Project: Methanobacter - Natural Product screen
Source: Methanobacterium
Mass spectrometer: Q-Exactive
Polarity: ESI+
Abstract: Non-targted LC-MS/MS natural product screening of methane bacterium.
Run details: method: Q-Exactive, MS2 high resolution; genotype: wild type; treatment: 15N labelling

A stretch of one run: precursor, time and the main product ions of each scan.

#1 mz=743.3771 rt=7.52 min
177.0883 32
207.0992 32
305.1327 91
307.1482 23
337.1591 999
367.1702 869
369.1859 473
397.1808 23
399.1964 101
556.4253 20
713.3661 25

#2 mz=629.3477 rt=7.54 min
163.0728 68
177.0884 897
207.0990 999
239.1252 46
283.1509 227

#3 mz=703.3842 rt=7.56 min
163.0725 40
177.0884 999
193.0834 33
207.0991 860
223.0943 24
253.1412 34
283.1510 315
325.3250 20
412.4535 20
444.1267 22
681.5080 22
695.5995 21

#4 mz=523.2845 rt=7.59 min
91.9278 40
123.0804 25
151.0728 23
163.0728 108
165.0885 144
177.0884 191
207.0992 29
233.1509 39
247.1665 22
253.1408 25
261.1072 25
293.1322 22
337.1593 999
353.1547 22
429.2610 89
457.5488 23
491.2590 377
491.2976 27
523.2852 313

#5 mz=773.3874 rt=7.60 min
163.0727 26
177.0885 95
207.0990 119
247.1058 20
283.1510 28
305.1324 34
307.1480 23
335.1437 25
337.1593 999
367.1703 496
369.1860 121
397.1809 602
399.1967 108
429.2070 465
681.3411 26
711.3511 72

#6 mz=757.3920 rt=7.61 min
72.9066 61
81.0699 76
91.9267 132
129.0177 69
130.0226 59
163.0723 57
177.0881 461
177.9284 54
182.1363 62
182.1386 54
207.0986 311
337.1584 999
355.3319 57
367.1697 61
381.1851 66
393.4786 57
412.4083 57
441.5187 58
443.1667 113
479.6829 56
494.5517 61
498.3795 57
512.0095 56
534.2672 61
576.2009 57
591.2169 54
601.9866 56
713.0878 58

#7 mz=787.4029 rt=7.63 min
163.0725 38
177.0880 345
207.0986 256
253.1403 22
275.1218 52
283.1504 63
293.1323 24
294.1160 26
305.1322 37
307.1475 23
310.1474 33
319.1480 21
329.1924 21
337.1586 999
351.1746 151
367.1696 65
369.1853 42
381.1851 140
383.2009 26
397.1800 32
443.2218 21
787.4024 71

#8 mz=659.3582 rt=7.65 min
163.0724 136
177.0880 732
207.0986 999
223.1299 39
237.1089 41
239.1247 61
253.1401 92
269.1347 37
283.1503 227
301.1606 24

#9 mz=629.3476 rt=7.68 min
59.0496 43
72.9188 23
89.0597 35
112.8567 24
135.8284 24
163.0728 215
171.1379 43
177.0883 999
178.0917 35
193.1198 47
207.0989 974
207.8090 23
208.1023 143
209.1054 25
209.1145 28
223.1301 38
224.1337 27
237.1095 48
238.1127 29
239.1251 87
253.1406 183
254.1440 34
279.0970 25
283.1508 238
299.1025 24
409.3871 24
424.3397 26
596.1488 26

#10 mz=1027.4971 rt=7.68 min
71.0624 283
73.0780 175
85.0415 175
103.0650 462
121.0648 89
131.0729 39
141.0676 126
149.0836 200
169.0626 999
171.1276 878
199.1225 586
227.1067 104
243.0889 201
243.1019 287
245.1171 143
257.1302 152
261.1123 292
267.1484 236
283.1563 105
285.1246 198
299.1146 158
299.1874 243
303.1351 309
395.1860 38
415.1782 39
433.1885 94
465.2636 86
563.2410 44

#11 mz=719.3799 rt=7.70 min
163.0727 80
177.0883 703
193.1196 26
207.0989 999
223.1303 82
237.1094 112
239.1251 35
253.1406 212
269.1353 39
283.1508 371
299.1819 25
301.1612 34
313.1610 36

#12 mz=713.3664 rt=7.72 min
177.0883 24
207.0989 41
261.1065 30
305.1323 21
337.1590 999
367.1700 273
369.1856 290
651.3293 39

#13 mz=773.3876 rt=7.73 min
57.8972 47
110.0829 47
113.0193 51
163.0727 67
177.0883 183
179.0125 50
182.9530 54
205.9180 55
207.0989 175
269.8968 46
283.1510 54
315.9904 51
337.1590 999
338.8627 52
365.0571 48
366.4036 45
367.1700 235
369.1856 450
376.0550 46
397.1807 870
399.1957 75
437.1071 47
449.3376 49
452.5552 49
541.9905 54
592.4195 58
669.0631 59
690.7154 56

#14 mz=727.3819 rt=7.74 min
61.9035 34
170.1190 33
177.0882 358
207.0989 404
223.2328 33
251.1436 36
261.1065 180
269.3107 34
273.2555 41
283.1508 65
337.1590 999
351.1749 146
369.1857 60
383.2014 380
388.9938 37
396.0614 34
413.2122 165
420.2784 37
427.2278 64
451.8285 41
470.4489 33
507.3409 36
534.4244 37
545.6967 34
545.8891 35
640.0896 36
651.3297 268
665.3453 493

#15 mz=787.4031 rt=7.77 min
91.9268 21
177.0883 848
207.0990 999
253.1405 38
283.1509 270
329.1927 22
337.1591 996
351.1752 21
369.1856 48
381.1860 93
383.2015 150
413.2118 48

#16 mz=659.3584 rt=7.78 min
163.0727 100
177.0884 813
207.0990 999
223.1302 21
237.1094 39
239.1250 37
253.1406 98
269.1353 22
283.1509 322

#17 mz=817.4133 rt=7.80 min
177.0883 582
201.8158 25
207.0989 503
251.1250 29
283.1507 93
305.1325 164
307.1486 27
337.1592 999
349.1596 26
351.1754 136
367.1701 342
379.1699 26
381.1857 137
383.2017 29
388.1167 26
397.1807 547
411.1968 34
448.8720 27
465.4768 25
502.2955 26
515.4623 27
544.9469 25
545.8842 24
618.4119 27
676.8627 25
695.3567 31
708.3859 29
817.4138 88

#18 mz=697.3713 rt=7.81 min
83.0492 63
136.9097 58
177.0882 128
220.1652 61
229.7572 69
259.2226 69
261.1068 109
273.2142 57
305.7001 58
317.8745 57
337.1591 999
351.1753 902
367.1700 124
379.6636 63
383.2015 359
392.0694 59
399.1690 65
444.0398 64
499.0717 66
565.0927 57
566.2651 59
591.3655 65
593.5472 62
641.0744 68
645.4044 58
677.5828 66
685.3110 60
689.2227 61

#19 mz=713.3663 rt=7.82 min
177.0883 24
207.0988 23
261.1066 21
305.1324 50
307.1479 44
337.1589 860
367.1699 999
369.1855 169
399.1960 233

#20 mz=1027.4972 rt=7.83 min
71.0624 217
73.0780 187
85.0414 235
103.0649 462
141.0675 155
149.0834 160
169.0624 999
171.1275 881
173.1432 72
187.0860 77
189.0782 78
199.1223 815
203.1064 71
227.1065 135
243.0887 210
243.1016 252
245.1169 141
257.1298 291
261.1121 362
267.1482 181
285.1243 210
299.1143 129
299.1871 207
303.1348 352
413.2091 80
433.1882 141
465.2637 119
563.2404 124

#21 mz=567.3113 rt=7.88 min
91.9278 14
133.0361 10
163.0726 36
177.0883 353
207.0990 241
209.1149 14
223.1304 19
253.1406 18
283.1508 20
294.1168 18
317.1330 11
321.1278 13
337.1591 321
349.1593 36
351.1751 46
367.6637 10
381.1859 443
383.2015 72
384.1730 26
397.1810 18
400.0588 10
458.8851 10
494.2596 12
507.2243 11
518.5370 12
529.8063 10
535.2853 59
567.3116 999

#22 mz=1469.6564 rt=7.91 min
199.2047 27
255.7333 27
390.1061 28
468.2717 28
477.7731 28
505.3011 32
557.2274 40
581.5872 29
749.5511 29
755.3242 32
755.3427 117
847.3791 168
855.4091 173
940.1607 29
996.0892 35
1049.4791 999
1058.3193 31
1116.8722 31
1169.7292 35
1213.2213 32
1220.0911 30
1255.2810 37
1340.7494 27
1368.2739 33
1369.6707 32
1433.2906 30
1454.4288 30
1469.6581 234

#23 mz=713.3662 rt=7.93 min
177.0882 58
207.0986 56
261.1065 33
337.1588 999
367.1698 131
369.1855 382
413.2112 31
651.3294 73

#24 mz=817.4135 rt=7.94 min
177.0882 745
207.0987 999
251.1246 23
253.1404 58
283.1505 363
305.1323 27
329.1927 69
337.1588 675
351.1750 128
367.1697 181
379.1703 41
381.1855 135
383.2010 81
413.2111 57
817.4121 21

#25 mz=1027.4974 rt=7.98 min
71.0626 284
73.0782 214
85.0417 181
103.0652 481
121.0651 87
131.0602 117
141.0679 180
149.0839 156
169.0630 999
171.1280 786
185.0965 100
187.0865 86
189.0789 85
199.1230 734
203.1072 85
227.1074 85
243.0894 297
243.1024 270
245.1177 112
257.1307 212
261.1129 312
267.1491 187
285.1253 165
299.1880 185
303.1357 246
413.2100 87
433.1892 131
465.2652 120

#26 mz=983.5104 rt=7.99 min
293.1333 473
325.1599 760
337.1599 999
639.3312 118

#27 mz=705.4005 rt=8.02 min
89.0599 116
94.9835 27
145.1226 29
177.0887 871
181.1250 28
181.1575 24
207.0994 999
253.1411 46
254.2145 24
276.1201 26
282.7410 28
283.1513 334
289.9994 25
344.1203 26
372.3451 25
383.0824 24
417.3758 26
423.1278 25
430.0528 26
436.0593 25
454.7704 28
507.2970 24
528.8186 25
593.8038 26
627.0542 24
627.3554 25
651.4771 24
702.4354 25

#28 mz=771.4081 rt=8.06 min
91.9270 143
134.0219 74
146.9161 74
177.0886 999
193.9012 74
207.0992 631
273.1060 88
297.8499 75
306.8673 86
327.8710 76
337.1596 962
347.7017 86
351.1756 657
381.1864 78
395.2014 102
414.2307 76
427.2284 87
491.0477 79
516.8489 76
516.8622 104
534.7710 73
572.5873 79
681.6785 93
707.0125 79
711.0760 85
727.3825 77
753.9707 79
771.4084 123

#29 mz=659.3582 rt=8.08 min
91.9268 46
149.0234 21
163.0726 143
177.0882 718
183.1193 21
207.0988 999
237.1092 74
239.1247 78
253.1404 121
283.1505 223
322.8634 28
349.8654 22
353.2828 22
371.2558 21
374.1446 21
392.0149 22
393.0337 24
424.5087 24
449.0150 21
455.2908 21
481.0449 22
490.4038 20
498.3354 20
527.9578 22
530.8802 20
569.3246 24
609.0839 22
623.9135 22

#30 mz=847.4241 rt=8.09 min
177.0882 675
207.0988 999
253.1403 60
283.1505 344
305.1324 26
337.1588 396
351.1748 22
367.1697 176
381.1858 29
383.2013 60
397.1808 27
413.2116 53
443.2224 22

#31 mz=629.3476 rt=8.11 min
163.0726 172
177.0882 900
207.0988 999
209.1144 27
239.1249 59
253.1404 106
269.1352 50
283.1506 353

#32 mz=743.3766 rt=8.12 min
164.0100 35
175.8708 37
195.8050 38
207.0006 34
207.0988 123
246.1003 34
261.1068 37
275.1221 37
305.1324 49
307.1482 49
332.9127 39
335.1436 130
337.1588 999
349.6570 34
367.1699 720
369.1858 133
397.1805 991
399.1964 267
429.2062 211
475.7107 35
488.5611 34
493.6044 46
526.5682 35
629.2252 34
635.3370 44
692.8920 34
695.0027 34
738.9604 38

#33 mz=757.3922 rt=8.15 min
91.9275 50
177.0883 999
193.8731 42
207.0988 844
221.1146 145
251.1249 64
253.1407 65
261.1067 69
283.1506 170
305.1324 184
307.1483 75
310.1476 159
337.1589 993
340.1592 52
367.1697 274
369.1856 348
381.1855 299
383.2013 84
399.1963 191
400.0538 44
413.2115 250
443.2225 53
525.4730 43
576.5207 45
590.2769 46
606.4820 45
695.3556 43
757.3929 238

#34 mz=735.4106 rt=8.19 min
101.9467 25
141.8217 25
177.0885 789
207.0991 999
235.8591 27
283.1510 310
298.7877 28
316.2563 26
329.1928 46
353.1149 27
360.8167 26
404.3040 27
433.3656 25
458.1231 26
474.4948 30
495.7802 28
499.6813 31
508.2816 26
516.2095 27
522.6462 32
544.5599 30
553.6862 27
624.3569 26
637.0823 26
661.4349 25
671.7814 30
687.9268 29
711.4419 26

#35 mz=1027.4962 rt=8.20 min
71.0625 204
73.0780 163
85.0416 210
103.0650 430
121.0649 117
131.0600 111
141.0677 206
149.0836 185
169.0627 924
171.1277 999
185.0963 54
187.0862 133
199.1226 778
227.1070 103
243.0889 242
243.1020 230
245.1172 57
257.1301 151
261.1125 310
267.1487 134
283.1565 99
283.1697 50
285.1249 264
299.1146 67
299.1875 158
303.1351 288
433.1888 141
563.2416 77

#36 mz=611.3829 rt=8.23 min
89.0598 104
96.0216 74
111.9523 87
112.1513 76
125.9743 80
146.1371 81
175.0564 84
176.8772 77
177.0884 322
223.1697 78
278.0517 83
299.9879 77
325.1689 95
337.1595 301
343.1795 999
365.8966 80
388.6625 92
433.5023 76
452.0083 78
459.4724 92
473.6840 90
474.2421 76
477.2194 82
498.2000 79
515.8666 85
535.4366 80
582.4736 89
586.3376 76

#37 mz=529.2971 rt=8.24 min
81.0699 77
105.1263 50
155.0701 66
163.0725 316
177.0880 999
184.0568 46
194.8097 50
195.0986 56
197.0569 276
197.1170 60
207.0986 868
239.1247 97
253.1403 98
256.7257 49
261.1064 65
293.1322 881
301.1411 49
322.6930 52
325.1590 85
337.1587 217
355.1693 50
412.0550 60
454.0649 53
492.8899 59
500.4018 53
511.2657 53
526.0838 50
529.2958 80

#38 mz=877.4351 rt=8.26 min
145.9733 45
152.1362 44
177.0880 514
200.8362 43
202.8292 49
207.0986 999
241.9622 49
253.1402 56
283.1085 69
283.1504 331
297.1194 45
337.1588 87
344.7108 49
367.1695 203
449.3079 47
484.7904 44
499.7083 43
504.4217 43
550.2667 44
565.9941 46
589.6396 44
592.2519 53
637.0810 44
670.6012 46
679.4935 48
741.9693 48
754.8998 59
807.1234 47

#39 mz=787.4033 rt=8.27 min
91.9266 34
164.1127 33
177.0880 999
207.0986 839
221.1143 103
246.2339 38
251.1246 97
253.1402 36
282.2759 33
283.1503 124
295.3111 34
305.1324 37
306.3809 34
307.1478 33
310.1471 130
337.1586 812
351.1742 46
367.1697 163
369.1853 166
381.1852 125
383.2005 54
397.1801 189
413.2112 156
488.3141 35
563.0231 36
600.4730 33
729.4487 38
757.0757 35

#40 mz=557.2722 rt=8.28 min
114.0421 30
166.8967 31
177.0880 68
185.9138 31
193.9210 33
207.0986 48
213.1458 60
227.1660 31
227.7530 31
227.9552 30
259.1144 43
260.7462 29
296.9511 31
300.9089 32
313.0791 32
332.9859 31
337.1585 999
347.1672 56
350.8364 30
367.1695 39
378.0933 34
392.9923 36
422.1071 32
465.1588 36
495.2090 39
495.2891 370
530.8644 32
557.2713 714

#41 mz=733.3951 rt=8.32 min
177.0882 820
207.0988 999
253.1404 99
283.1506 322
301.1609 36
329.1926 54

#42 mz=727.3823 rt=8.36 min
97.0567 31
101.0707 35
143.1203 34
152.1423 32
154.8456 40
177.0880 43
202.7787 32
207.0986 56
234.9269 32
245.8628 32
247.0191 32
286.1713 35
286.3294 50
305.1322 126
337.1585 999
351.1747 195
367.1694 580
369.1849 64
381.1851 174
383.2007 127
404.7814 35
458.3084 34
458.8717 43
518.7671 37
532.3670 34
625.6583 34
629.2090 37
677.7957 36

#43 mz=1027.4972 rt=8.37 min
71.0623 235
73.0779 160
85.0413 136
103.0648 479
121.0646 50
141.0674 259
149.0833 185
169.0623 999
171.1273 819
185.0958 66
187.0857 155
199.1221 846
203.1062 130
211.0988 58
243.0885 182
243.1015 223
245.1166 51
257.1296 191
261.1117 180
267.1479 181
285.1240 163
299.1138 114
299.1867 197
303.1343 272
329.1743 61
433.1874 131
465.2626 55
563.2402 62

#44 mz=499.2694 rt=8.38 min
62.8933 60
84.0965 63
91.9267 74
97.0646 80
135.0801 118
137.0191 65
137.1712 67
147.1105 65
171.7936 73
177.0878 254
184.0212 67
191.2326 63
193.2012 61
194.0574 61
195.7668 62
208.0421 64
214.8172 69
264.1829 61
265.1200 73
282.2198 63
321.8702 63
411.2498 73
438.4460 75
453.3373 65
457.2220 78
466.7739 72
494.1527 66
499.2659 999

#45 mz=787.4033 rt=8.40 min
116.8684 64
177.0882 999
181.0382 60
207.0988 773
207.1575 72
214.9138 62
221.1145 60
251.1243 74
264.7603 65
283.1508 130
305.1320 282
307.1480 111
337.1590 480
367.1699 521
369.1849 88
381.1853 260
397.1801 129
399.1954 119
460.8516 62
539.9058 66
546.2477 76
557.0933 73
587.1984 63
624.9243 60
686.3582 87
691.8055 68
738.4620 66
783.4067 62

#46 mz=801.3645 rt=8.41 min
177.0882 965
207.0988 999
253.1404 67
261.1066 128
275.0524 20
283.1505 134
293.1324 70
321.1280 25
337.1589 617
369.1855 26
381.1854 23
397.1806 21
455.1672 159
549.3002 54

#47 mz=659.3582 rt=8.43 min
94.0360 26
163.0725 106
177.0883 999
189.2225 34
207.0989 980
229.0138 25
245.0111 30
253.1404 103
262.1911 31
275.1637 26
283.1507 329
312.0513 30
325.9893 29
343.0555 29
343.1309 29
366.1342 28
373.0805 32
374.1405 29
416.0184 29
422.4431 27
525.7468 28
553.9081 26
569.6301 32
580.6813 29
582.4364 31
596.2562 30
622.7743 28
635.2058 31

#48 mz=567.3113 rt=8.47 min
163.0725 13
177.0881 171
207.0987 113
261.1066 12
275.1224 5
283.1506 15
294.1164 6
305.1321 21
319.1483 14
321.1277 11
337.1587 196
349.1595 14
351.1748 22
353.1543 5
367.1696 18
381.1853 141
383.2008 44
397.1804 22
473.2473 15
494.2576 11
503.2572 5
535.2845 54
567.3109 999

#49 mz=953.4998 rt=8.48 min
293.1324 531
325.1588 699
337.1588 999
639.3290 25

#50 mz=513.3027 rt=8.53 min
91.9268 36
94.0466 26
101.0595 115
122.1094 29
123.1167 30
163.0724 44
163.0750 26
164.0305 28
164.9185 28
177.0881 999
207.0986 505
233.8504 29
245.1140 53
263.1244 31
283.1506 36
305.3068 29
305.9351 29
315.1649 29
335.0656 26
354.7657 27
361.7083 27
366.1119 29
394.7811 28
405.2242 51
429.2748 26
456.2508 29
490.5762 27
513.3022 53

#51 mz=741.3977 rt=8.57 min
140.9253 48
177.0882 999
202.1648 45
207.0988 691
265.9761 45
305.1327 51
310.1475 63
337.1589 899
351.1749 172
354.2763 45
367.1689 55
369.1859 350
381.1856 47
383.2015 398
395.2012 77
406.4200 46
411.6828 44
427.2274 367
537.0967 54
574.3967 46
614.3421 47
646.0709 51
664.8375 44
671.1791 47
677.9083 48
692.5378 52
737.4771 46
741.3978 313
